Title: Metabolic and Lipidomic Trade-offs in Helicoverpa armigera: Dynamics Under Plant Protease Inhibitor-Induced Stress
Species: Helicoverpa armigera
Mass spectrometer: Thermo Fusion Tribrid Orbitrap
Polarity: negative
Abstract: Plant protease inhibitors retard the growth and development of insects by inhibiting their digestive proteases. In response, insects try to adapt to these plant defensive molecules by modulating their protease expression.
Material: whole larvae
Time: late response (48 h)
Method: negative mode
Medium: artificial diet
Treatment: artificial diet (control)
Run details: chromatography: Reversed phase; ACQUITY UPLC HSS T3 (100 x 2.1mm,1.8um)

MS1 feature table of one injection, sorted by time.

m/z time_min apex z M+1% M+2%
332.922 2.14 1.2e4 - - -
536.885 2.14 1.1e4 - - -
306.919 2.14 1.0e4 - - -
588.898 2.14 9.7e3 - - -
530.867 2.14 9.7e3 - - -
588.332 2.17 1.2e4 - - -
515.239 2.17 1.1e4 - - -
768.294 2.20 7.7e4 - - -
716.281 2.20 3.8e4 - - -
762.278 2.20 3.5e4 - - -
500.279 2.20 2.3e4 1 37 -
649.298 2.20 1.6e4 - - -
564.282 2.23 4.9e4 - - -
844.519 2.23 4.6e4 1 48 -
969.598 2.23 3.3e4 - - -
970.601 2.23 3.3e4 - - -
1057.650 2.23 3.2e4 1 76 -
814.563 2.26 3.0e4 1 59 -
476.240 2.26 2.6e4 - - -
616.305 2.26 2.5e4 - - -
710.263 2.26 2.2e4 - - -
564.272 2.26 1.5e4 - - -
1073.638 2.26 1.3e4 - - -
652.348 2.26 1.3e4 - - -
616.293 2.26 1.2e4 - - -
564.404 2.26 1.1e4 - - -
568.323 2.26 1.0e4 - - -
1090.625 2.26 1.0e4 - - -
966.588 2.26 9.6e3 - - -
694.291 2.29 7.7e4 1 25 -
648.294 2.29 6.6e4 - - -
1074.593 2.29 6.1e4 1 44 12
1116.640 2.29 5.9e4 1 61 29
602.322 2.29 5.5e4 - - -
631.349 2.29 5.0e4 - - -
816.579 2.29 4.6e4 1 54 -
560.374 2.29 3.9e4 - - -
479.383 2.29 3.8e4 1 19 -
608.358 2.29 3.6e4 1 44 -
473.209 2.29 3.5e4 - - -
